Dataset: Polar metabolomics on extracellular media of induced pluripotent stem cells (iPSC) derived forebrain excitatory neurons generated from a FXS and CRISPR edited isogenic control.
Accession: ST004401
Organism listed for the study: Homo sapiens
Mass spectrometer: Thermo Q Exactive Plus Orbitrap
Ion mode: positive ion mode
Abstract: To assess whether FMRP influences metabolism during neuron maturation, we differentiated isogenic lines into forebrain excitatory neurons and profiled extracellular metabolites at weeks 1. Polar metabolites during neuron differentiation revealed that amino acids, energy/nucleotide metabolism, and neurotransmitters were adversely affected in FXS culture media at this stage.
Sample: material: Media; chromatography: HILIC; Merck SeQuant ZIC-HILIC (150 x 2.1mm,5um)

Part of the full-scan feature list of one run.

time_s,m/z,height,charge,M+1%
772,110.072,1.9e6,-,-
772,130.159,1.1e6,-,-
772,234.077,1.1e6,1,7
772,131.086,7.8e5,-,-
772,265.112,7.6e5,-,-
772,416.373,7.5e5,1,21
772,162.112,6.5e5,-,-
773,111.092,8.9e5,-,-
775,113.108,1.3e6,-,-
775,72.081,1.1e6,-,-
775,123.041,9.3e5,1,14
775,90.092,6.5e5,-,-
775,128.071,6.2e5,-,-
778,75.100,6.3e5,-,-
781,144.982,1.9e6,-,-
781,146.980,9.0e5,-,-
781,139.018,5.9e5,-,-
782,74.097,1.2e7,-,-
789,130.159,1.1e6,-,-
791,75.100,6.2e5,-,-
792,197.101,1.1e6,1,8
794,175.119,6.6e7,1,7
794,181.139,1.4e6,-,-
794,176.116,9.9e5,1,7
794,219.109,9.0e5,1,8
794,158.093,8.8e5,1,7
795,130.098,8.0e5,1,6
797,74.097,1.2e7,-,-
797,386.207,1.8e6,-,-
799,90.092,6.7e5,-,-
801,88.076,3.4e6,-,-
802,74.097,1.3e7,-,-
802,132.102,1.4e6,-,-
802,112.087,1.1e6,-,-
805,72.081,9.1e5,-,-
808,116.071,2.7e6,-,-
808,86.097,1.1e6,-,-
808,123.041,1.0e6,1,13
810,72.081,9.6e5,-,-
811,111.092,8.6e5,-,-
